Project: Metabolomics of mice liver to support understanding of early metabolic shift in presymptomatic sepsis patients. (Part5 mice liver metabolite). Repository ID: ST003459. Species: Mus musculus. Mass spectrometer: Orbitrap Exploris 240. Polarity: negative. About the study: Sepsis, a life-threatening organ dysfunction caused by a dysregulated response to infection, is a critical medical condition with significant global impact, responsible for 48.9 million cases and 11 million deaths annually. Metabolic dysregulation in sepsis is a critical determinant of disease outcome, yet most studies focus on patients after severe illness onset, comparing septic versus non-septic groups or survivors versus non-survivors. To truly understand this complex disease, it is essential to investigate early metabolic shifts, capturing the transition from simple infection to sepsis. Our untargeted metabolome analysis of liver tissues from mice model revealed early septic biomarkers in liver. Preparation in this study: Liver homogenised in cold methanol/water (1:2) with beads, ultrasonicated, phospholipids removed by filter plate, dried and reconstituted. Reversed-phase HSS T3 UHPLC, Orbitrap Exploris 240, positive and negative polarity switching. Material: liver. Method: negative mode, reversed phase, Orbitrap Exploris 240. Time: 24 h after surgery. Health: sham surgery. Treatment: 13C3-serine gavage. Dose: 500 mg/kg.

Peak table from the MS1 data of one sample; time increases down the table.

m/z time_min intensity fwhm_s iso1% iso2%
370.002 6.19 3.2e5 3 - -
364.036 6.19 2.6e5 3 - -
117.056 6.19 1.8e5 3 - -
359.974 6.19 1.6e5 3 - -
335.034 6.19 1.2e5 3 - -
371.999 6.19 1.0e5 3 - -
389.984 6.19 1.0e5 3 - -
361.971 6.19 9.0e4 3 - -
360.981 6.19 8.6e4 3 - -
325.005 6.19 8.6e4 3 - -
303.096 6.19 7.7e4 3 - -
337.034 6.19 6.0e4 3 - -
333.107 6.19 5.1e4 3 - -
334.977 6.19 5.0e4 3 - -
379.112 6.21 2.3e5 3 - -
354.007 6.21 1.9e5 3 - -
189.077 6.21 1.2e5 3 - -
446.168 6.21 9.7e4 3 - -
259.130 6.21 8.6e4 3 - -
356.004 6.21 7.0e4 3 - -
391.981 6.21 6.5e4 3 - -
258.146 6.21 5.0e4 5 - -
454.267 6.22 3.2e5 3 28 -
388.173 6.22 2.1e5 3 - -
272.162 6.22 9.8e4 3 - -
740.411 6.22 7.3e4 3 - -
392.183 6.22 7.2e4 3 - -
360.177 6.22 6.7e4 3 - -
909.497 6.22 6.2e4 3 - -
207.837 6.22 5.6e4 7 - -
501.218 6.23 4.9e4 3 - -
400.134 6.24 2.3e5 3 - -
322.118 6.24 1.6e5 3 - -
827.500 6.24 1.5e5 3 35 -
757.437 6.24 1.2e5 3 - -
402.150 6.24 1.0e5 3 - -
288.157 6.24 9.5e4 3 - -
436.134 6.24 8.5e4 3 - -
650.856 6.24 7.6e4 3 81 -
358.118 6.24 5.1e4 3 - -
406.050 6.25 2.4e5 3 - -
322.141 6.25 2.2e5 3 - -
396.022 6.25 1.4e5 3 - -
330.167 6.25 1.4e5 5 - -
375.121 6.25 1.1e5 3 - -
791.958 6.25 8.8e4 3 71 -
315.096 6.25 8.7e4 3 - -
341.183 6.25 6.9e4 3 - -
460.192 6.25 6.5e4 2 - -
385.993 6.25 5.8e4 3 - -
316.152 6.25 5.7e4 5 - -
382.175 6.25 5.0e4 2 - -
444.197 6.26 3.3e5 3 19 -
366.180 6.26 3.1e5 3 - -
549.268 6.26 2.1e5 3 - -
706.390 6.26 1.4e5 3 - -
376.209 6.26 9.0e4 2 - -
368.177 6.26 8.5e4 3 - -
407.157 6.26 8.0e4 5 - -
392.031 6.26 7.2e4 3 - -
605.259 6.26 6.9e4 3 - -
330.204 6.26 6.4e4 5 - -
309.109 6.26 5.6e4 3 - -
332.183 6.26 4.9e4 3 - -
480.190 6.27 8.8e4 3 - -
429.236 6.27 7.3e4 3 - -
759.891 6.27 6.0e4 3 87 -
432.106 6.28 2.6e5 3 - -
599.228 6.28 2.0e5 2 - -
354.090 6.28 1.9e5 3 - -
360.177 6.28 9.7e4 3 - -
352.151 6.28 8.5e4 3 - -
381.109 6.28 8.3e4 3 - -
286.087 6.28 7.8e4 3 - -
445.231 6.28 7.7e4 3 - -
677.243 6.28 7.6e4 3 - -
601.226 6.28 6.8e4 3 - -
500.309 6.28 5.8e4 3 - -
301.081 6.28 5.6e4 3 - -
356.086 6.28 5.5e4 3 - -
164.072 6.28 4.7e4 3 - -
416.165 6.30 3.3e5 3 17 -
302.172 6.30 2.9e5 3 16 -
372.214 6.30 2.1e5 3 - -
338.149 6.30 1.7e5 3 - -
311.943 6.30 1.0e5 3 - -
358.198 6.30 8.8e4 3 - -
414.186 6.30 6.1e4 4 - -
365.168 6.30 4.9e4 2 - -
509.214 6.31 2.2e5 3 - -
692.294 6.31 1.6e5 3 - -
300.193 6.31 1.6e5 4 16 -
587.230 6.31 1.1e5 3 - -
519.242 6.31 9.2e4 3 - -
536.232 6.31 6.1e4 3 - -
343.148 6.32 3.3e5 3 16 -
319.052 6.32 3.1e5 3 - -
297.143 6.32 3.0e5 3 - -
789.318 6.32 2.4e5 3 36 -
158.082 6.32 2.3e5 3 - -
372.083 6.32 1.8e5 3 - -
331.081 6.32 1.7e5 3 - -
370.084 6.32 1.7e5 3 - -
530.356 6.32 1.6e5 3 - -
365.131 6.32 1.4e5 3 - -
230.153 6.32 1.4e5 2 - -
717.858 6.32 1.4e5 3 64 -
512.231 6.32 1.2e5 2 - -
397.068 6.32 1.1e5 3 - -
185.166 6.32 1.0e5 2 - -
321.049 6.32 9.8e4 3 - -
265.133 6.32 8.6e4 3 - -
442.066 6.32 8.4e4 3 - -
333.077 6.32 7.8e4 3 - -
733.345 6.32 7.2e4 3 - -
346.198 6.32 7.0e4 3 - -
358.084 6.32 6.9e4 3 - -
318.044 6.32 6.8e4 3 - -
515.237 6.32 6.1e4 4 - -
336.170 6.32 5.8e4 4 - -
354.020 6.33 3.1e5 3 - -
355.028 6.33 2.4e5 3 14 70
328.073 6.33 2.1e5 3 - -
356.018 6.33 2.0e5 3 - -
407.193 6.33 1.4e5 3 - -
475.011 6.33 1.2e5 3 - -
366.214 6.33 1.2e5 3 - -
357.251 6.33 1.1e5 3 - -
345.125 6.33 1.0e5 3 - -
387.055 6.33 1.0e5 3 - -
498.341 6.33 8.6e4 3 - -
362.054 6.33 7.4e4 3 - -
468.320 6.33 7.2e4 3 - -
314.134 6.33 6.7e4 3 - -
378.035 6.33 6.1e4 3 - -
415.220 6.33 5.1e4 3 - -
433.044 6.33 4.9e4 3 - -
500.284 6.33 4.8e4 3 - -
342.058 6.33 4.5e4 3 - -
748.869 6.34 1.3e5 3 99 -
390.167 6.34 9.9e4 3 - -
421.210 6.34 5.5e4 3 - -
438.074 6.34 5.2e4 3 - -
676.325 6.35 3.3e5 3 88 -
290.115 6.35 3.3e5 3 - -
456.295 6.35 1.5e5 3 - -
165.019 6.36 2.4e5 5 - -
724.880 6.36 7.1e4 3 72 -
505.192 6.36 6.0e4 3 - -
143.935 6.36 5.6e4 40 - -
119.908 6.36 5.5e4 7 - -
271.929 6.36 4.5e4 40 - -
408.063 6.37 1.8e5 3 - -
317.126 6.37 1.3e5 3 - -
582.326 6.37 1.1e5 3 - -
121.029 6.37 1.1e5 5 - -
471.189 6.37 7.2e4 3 - -
243.890 6.37 6.1e4 9 - -
508.192 6.37 5.8e4 3 - -
364.151 6.37 4.7e4 5 - -
327.135 6.38 2.1e5 3 - -
331.141 6.38 1.9e5 3 - -
138.907 6.38 1.2e5 53 - -
398.034 6.38 9.5e4 3 - -
138.056 6.38 7.1e4 3 - -
260.104 6.38 6.7e4 3 - -
136.910 6.39 3.4e5 104 - -
364.188 6.39 2.1e5 3 19 -
808.477 6.39 1.0e5 3 77 -
401.204 6.39 9.4e4 3 - -
394.162 6.39 6.1e4 4 - -
92.920 6.41 8.4e4 66 - -
344.219 6.41 7.9e4 3 - -
159.916 6.41 7.1e4 23 - -
89.024 6.42 3.5e5 3 5 -
372.214 6.42 1.7e5 3 - -
619.274 6.42 1.7e5 3 - -
274.120 6.42 1.4e5 3 - -
391.116 6.42 1.4e5 3 - -
418.123 6.42 1.3e5 2 - -
300.193 6.42 1.1e5 4 - -
406.050 6.42 1.1e5 3 - -
277.123 6.42 1.0e5 2 - -
699.406 6.42 9.9e4 3 - -
358.198 6.42 8.2e4 3 - -
414.186 6.42 7.9e4 3 - -
385.246 6.43 1.9e5 3 - -
834.485 6.43 1.5e5 3 41 -
499.239 6.43 1.1e5 3 - -
334.178 6.43 8.8e4 3 - -
336.170 6.43 5.2e4 5 - -
346.198 6.43 4.6e4 5 - -
390.170 6.44 1.5e5 3 - -
784.379 6.44 7.2e4 4 97 -
428.194 6.44 5.1e4 3 - -
158.082 6.45 1.9e5 3 - -
438.073 6.45 1.4e5 3 - -
407.144 6.45 1.4e5 3 - -
393.076 6.45 1.0e5 3 - -
428.045 6.45 9.0e4 3 - -
882.457 6.45 8.8e4 3 82 -
383.047 6.45 8.5e4 3 - -
346.112 6.45 7.0e4 3 - -
422.193 6.45 6.3e4 3 - -
588.252 6.45 5.3e4 3 - -
360.178 6.45 5.2e4 3 - -
331.036 6.46 2.5e5 3 - -
332.125 6.46 1.4e5 3 - -
213.964 6.46 1.3e5 4 - -
270.093 6.46 1.2e5 3 - -
278.125 6.46 1.2e5 3 - -
356.984 6.46 1.2e5 3 - -
366.180 6.46 1.1e5 3 - -
321.007 6.46 9.4e4 3 - -
389.187 6.46 5.0e4 3 - -
392.183 6.46 4.9e4 3 - -
246.992 6.47 1.9e5 3 - -
314.209 6.47 1.8e5 3 - -
348.160 6.47 1.7e5 3 - -
389.223 6.47 1.4e5 3 - -
465.185 6.47 1.1e5 2 - -
702.369 6.47 9.5e4 3 - -
390.134 6.47 8.9e4 3 - -
428.202 6.47 5.4e4 4 - -
885.439 6.47 5.0e4 3 - -
828.396 6.47 4.5e4 3 88 -
378.065 6.48 2.5e5 3 - -
380.062 6.48 7.8e4 3 - -
333.068 6.48 7.5e4 3 - -
369.044 6.48 7.4e4 3 - -
230.103 6.48 6.7e4 3 - -
471.208 6.48 6.0e4 5 - -
486.258 6.48 5.3e4 2 - -
429.200 6.48 4.9e4 4 - -
379.146 6.48 4.6e4 3 - -
505.307 6.49 2.7e5 3 - -
332.165 6.49 1.4e5 3 - -
375.170 6.49 1.3e5 3 - -
619.359 6.49 1.1e5 3 - -
514.288 6.49 7.4e4 3 - -
396.022 6.51 2.5e5 3 - -
531.279 6.51 2.0e5 3 - -
504.260 6.51 1.7e5 3 - -
644.306 6.51 1.1e5 3 - -
468.283 6.51 1.0e5 3 - -
361.053 6.51 1.0e5 3 - -
754.448 6.51 9.9e4 3 - -
271.166 6.51 9.9e4 3 - -
371.267 6.51 8.8e4 3 - -
398.019 6.51 8.3e4 3 - -
506.257 6.51 6.7e4 3 - -
297.105 6.51 6.5e4 2 - -
708.350 6.51 5.2e4 3 73 -
528.230 6.51 5.0e4 7 - -
499.239 6.52 1.9e5 5 25 -
307.130 6.52 1.6e5 3 - -
614.316 6.52 1.3e5 3 - -
507.320 6.52 7.2e4 7 - -
399.273 6.52 6.9e4 3 - -
362.057 6.52 5.7e4 3 - -
385.246 6.53 3.4e5 5 25 -
363.065 6.53 3.0e5 3 - -
331.128 6.53 2.4e5 3 - -
388.005 6.53 2.1e5 3 - -
626.205 6.53 2.0e5 3 - -
353.036 6.53 1.6e5 3 - -
389.013 6.53 1.5e5 3 - -
365.065 6.53 1.4e5 3 - -
380.230 6.53 1.4e5 3 - -
421.223 6.53 1.3e5 4 - -
649.394 6.53 1.3e5 3 - -
399.115 6.53 1.1e5 3 - -
364.188 6.53 1.0e5 3 - -
404.068 6.53 1.0e5 3 - -
391.010 6.53 1.0e5 3 - -
390.002 6.53 9.9e4 3 - -
390.170 6.53 9.7e4 3 - -
796.362 6.53 9.0e4 3 - -
392.219 6.53 8.6e4 3 - -
465.201 6.53 7.9e4 2 - -
348.118 6.53 7.2e4 3 - -
448.241 6.53 7.1e4 5 - -
806.390 6.53 7.1e4 3 - -
608.367 6.53 7.0e4 3 - -
431.053 6.53 6.9e4 3 - -
508.996 6.53 6.6e4 3 - -
628.335 6.53 6.6e4 3 - -
671.344 6.53 6.5e4 3 72 -
421.040 6.53 5.2e4 3 - -
257.049 6.53 4.8e4 3 - -
358.198 6.54 3.4e5 3 - -
295.112 6.54 3.0e5 3 - -
514.105 6.54 2.2e5 3 - -
655.416 6.54 1.4e5 3 - -
279.968 6.54 1.2e5 3 - -
341.968 6.54 1.2e5 3 - -
137.024 6.54 1.2e5 3 - -
625.231 6.54 8.5e4 3 - -
520.219 6.54 7.7e4 3 - -
331.940 6.54 6.6e4 3 - -
865.911 6.54 5.9e4 3 90 -
380.196 6.54 5.8e4 7 - -
478.181 6.55 6.6e4 4 - -
145.051 6.55 5.0e4 4 - -
535.203 6.55 5.0e4 3 - -
457.191 6.56 1.7e5 3 - -
401.241 6.56 1.5e5 3 - -
373.188 6.56 1.1e5 3 - -
533.191 6.56 1.1e5 3 - -
645.347 6.56 9.3e4 3 - -
781.420 6.56 8.3e4 3 62 -
485.223 6.56 8.0e4 3 - -
515.234 6.56 6.7e4 3 - -
407.207 6.56 5.3e4 3 - -
403.199 6.56 5.1e4 3 - -
472.278 6.57 2.1e5 3 - -
444.197 6.57 2.1e5 3 - -
416.144 6.57 8.6e4 3 - -
776.359 6.57 7.9e4 4 - -
953.522 6.57 6.8e4 3 - -
599.198 6.58 2.6e5 3 - -
187.007 6.58 2.2e5 3 - -
521.181 6.58 1.4e5 3 - -
430.181 6.58 1.3e5 3 - -
531.210 6.58 1.3e5 3 - -
548.201 6.58 1.1e5 3 - -
514.300 6.58 9.9e4 2 - -
544.188 6.58 9.0e4 3 - -
253.919 6.58 6.5e4 27 - -
576.239 6.59 3.3e5 3 35 -
343.096 6.59 3.1e5 3 - -
368.036 6.59 2.0e5 3 - -
931.453 6.59 1.9e5 3 54 -
571.314 6.59 1.6e5 3 - -
384.099 6.59 1.3e5 3 - -
370.033 6.59 1.2e5 3 - -
345.096 6.59 1.2e5 3 - -
431.215 6.59 1.2e5 3 - -
342.088 6.59 1.2e5 3 - -
279.148 6.59 1.1e5 3 - -
386.098 6.59 1.0e5 3 - -
369.044 6.59 9.8e4 3 - -
411.084 6.59 9.5e4 3 - -
470.310 6.59 8.2e4 2 - -
489.027 6.59 7.7e4 3 - -
359.140 6.59 7.2e4 3 - -
456.081 6.59 5.6e4 3 - -
406.198 6.59 5.4e4 6 - -
392.050 6.59 4.9e4 3 - -
578.356 6.61 3.1e5 3 - -
286.177 6.61 2.8e5 3 20 -
311.159 6.61 2.3e5 3 - -
414.186 6.61 2.2e5 3 15 -
333.068 6.61 1.7e5 3 - -
334.178 6.61 1.7e5 3 17 -
448.170 6.61 1.6e5 3 - -
370.154 6.61 1.5e5 3 - -
379.146 6.61 1.3e5 3 - -
371.041 6.61 9.2e4 3 - -
336.170 6.61 7.4e4 4 - -
400.168 6.61 6.9e4 8 - -
458.212 6.61 6.8e4 7 - -
401.071 6.61 6.7e4 3 - -
328.149 6.61 5.9e4 3 - -
449.205 6.61 5.6e4 3 - -
335.064 6.61 5.3e4 3 - -
366.146 6.62 2.9e5 4 - -
616.312 6.62 2.3e5 3 - -
644.305 6.62 1.7e5 3 - -
380.183 6.62 1.6e5 5 28 -
378.203 6.62 1.5e5 3 - -
501.247 6.62 1.2e5 3 - -
407.193 6.62 1.0e5 3 - -
480.139 6.62 7.3e4 3 - -
824.489 6.62 6.0e4 3 - -
399.273 6.63 2.7e5 3 17 -
333.113 6.63 2.0e5 3 - -
431.251 6.63 1.5e5 3 - -
601.321 6.63 1.2e5 3 - -
387.225 6.63 6.4e4 4 - -
545.244 6.63 5.5e4 3 - -
391.199 6.63 5.4e4 5 - -
348.193 6.63 5.4e4 5 - -
380.230 6.63 5.0e4 4 - -
608.213 6.63 4.6e4 3 - -
259.130 6.64 2.4e5 5 - -
525.341 6.64 2.2e5 3 30 -
916.953 6.64 6.3e4 3 - -
782.879 6.64 5.7e4 3 129 -
770.481 6.64 5.2e4 3 - -
489.124 6.65 2.5e5 3 - -
334.124 6.65 2.2e5 3 - -
421.137 6.65 2.0e5 3 - -
411.108 6.65 2.0e5 3 - -
375.131 6.65 2.0e5 3 - -
605.832 6.65 1.9e5 3 60 -
357.214 6.65 1.5e5 3 - -
438.127 6.65 1.3e5 3 - -
865.018 6.65 9.3e4 3 95 -
459.246 6.65 6.7e4 4 - -
